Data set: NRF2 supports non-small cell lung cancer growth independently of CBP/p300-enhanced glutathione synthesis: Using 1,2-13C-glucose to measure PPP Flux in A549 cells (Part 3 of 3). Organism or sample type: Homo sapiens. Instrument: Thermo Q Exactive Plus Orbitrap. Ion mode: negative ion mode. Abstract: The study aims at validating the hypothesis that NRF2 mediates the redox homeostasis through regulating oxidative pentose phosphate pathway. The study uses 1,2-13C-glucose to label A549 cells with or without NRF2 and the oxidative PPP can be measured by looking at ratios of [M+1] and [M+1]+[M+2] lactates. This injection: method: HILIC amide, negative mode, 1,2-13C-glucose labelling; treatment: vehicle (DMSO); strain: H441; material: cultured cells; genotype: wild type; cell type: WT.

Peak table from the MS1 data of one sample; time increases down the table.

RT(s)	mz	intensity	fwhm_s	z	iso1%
732	84.950	1.5e6	3	-	-
733	88.039	8.3e5	1	-	-
733	84.950	1.5e6	4	-	-
733	96.968	1.2e6	5	-	-
734	82.953	4.2e6	3	-	-
734	89.023	1.9e6	4	-	-
734	91.030	8.9e5	4	-	-
734	119.034	5.5e5	5	-	-
735	61.987	3.0e6	2	-	-
735	88.039	9.2e5	3	-	-
736	82.953	4.2e6	2	-	-
736	127.000	9.7e5	1	-	-
736	119.034	4.7e5	1	-	-
736	91.030	9.6e5	3	-	-
737	127.000	1.1e6	2	-	-
737	82.953	4.3e6	1	-	-
737	96.968	1.2e6	8	-	-
738	119.034	5.3e5	3	-	-
739	121.029	3.4e5	2	-	-
739	84.950	1.6e6	5	-	-
739	127.000	1.3e6	1	-	-
740	82.953	4.3e6	3	-	-
740	91.030	9.4e5	3	-	-
740	73.028	4.9e5	23	-	-
740	130.086	3.7e5	48	1	9
741	88.039	8.3e5	2	-	-
742	123.901	4.6e5	50	-	-
743	82.953	4.4e6	1	-	-
743	127.000	1.3e6	5	-	-
743	119.034	5.9e5	7	1	9
743	114.055	5.4e5	6	-	-
744	91.030	9.8e5	3	-	-
744	82.953	4.3e6	3	-	-
744	84.950	1.5e6	4	-	-
744	112.984	3.9e5	108	-	-
745	91.030	9.0e5	2	-	-
746	91.030	9.5e5	2	-	-
747	119.034	5.2e5	2	-	-
747	82.953	4.2e6	1	-	-
748	61.987	3.0e6	19	-	-
748	89.023	1.9e6	6	-	-
748	96.968	1.3e6	6	-	-
748	127.000	1.3e6	3	-	-
748	88.039	8.1e5	3	-	-
749	119.034	6.9e5	2	-	-
749	84.950	1.6e6	2	-	-
750	88.039	8.0e5	5	-	-
750	96.968	1.2e6	1	-	-
751	127.000	1.5e6	4	-	-
751	96.968	1.3e6	2	-	-
751	82.953	4.5e6	3	-	-
751	119.034	5.9e5	2	-	-
752	84.950	1.7e6	2	-	-
752	89.023	1.9e6	5	-	-
754	119.034	6.6e5	3	-	-
754	116.971	4.6e5	21	-	-
754	96.968	1.3e6	3	-	-
754	84.950	1.5e6	2	-	-
755	88.039	8.1e5	3	-	-
755	91.030	9.0e5	2	-	-
756	89.023	2.0e6	2	-	-
756	127.000	1.4e6	2	-	-
756	96.968	1.3e6	2	-	-
756	88.039	7.7e5	2	-	-
757	82.953	4.7e6	4	-	-
757	84.950	1.7e6	7	-	-
758	96.968	1.4e6	8	-	-
759	89.023	2.0e6	2	-	-
759	91.030	1.1e6	3	-	-
761	89.023	2.1e6	4	-	-
761	82.953	4.9e6	1	-	-
761	91.030	9.9e5	1	-	-
761	88.039	8.1e5	4	-	-
761	84.950	1.7e6	3	-	-
762	82.953	4.8e6	3	-	-
763	84.950	1.6e6	3	-	-
763	119.034	7.8e5	13	-	-
764	89.023	2.1e6	2	-	-
764	91.030	1.1e6	3	-	-
764	116.971	5.5e5	22	-	-
764	127.000	1.7e6	11	-	-
765	82.953	4.8e6	2	-	-
765	92.927	3.2e5	20	-	-
766	89.023	2.1e6	2	-	-
766	84.950	1.8e6	2	-	-
767	96.968	1.4e6	3	-	-
767	91.030	9.9e5	3	-	-
768	89.023	2.1e6	1	-	-
768	127.000	1.6e6	3	-	-
768	88.039	8.0e5	2	-	-
768	84.950	1.9e6	2	-	-
768	96.968	1.4e6	3	-	-
768	88.039	7.8e5	3	-	-
769	89.023	2.0e6	2	-	-
769	84.950	1.9e6	1	-	-
770	116.933	3.0e5	13	-	-
771	89.023	2.0e6	5	-	-
772	96.968	1.2e6	2	-	-
772	311.169	7.7e5	3	1	18
772	325.185	8.6e5	3	1	22
772	84.950	2.0e6	5	-	-
773	339.200	6.0e5	3	-	-
774	127.000	1.4e6	5	-	-
774	346.260	5.0e5	4	-	-
774	256.236	5.9e5	4	1	9
774	281.249	5.1e5	5	1	22
774	61.987	3.7e6	5	-	-
776	283.264	4.3e6	5	1	20
776	123.901	1.5e6	6	-	-
777	96.968	9.4e5	2	-	-
777	119.034	8.2e5	10	-	-
778	116.933	9.3e5	6	-	-
779	61.987	4.1e6	3	-	-
779	84.950	2.0e6	1	-	-
779	116.933	1.0e6	1	-	-
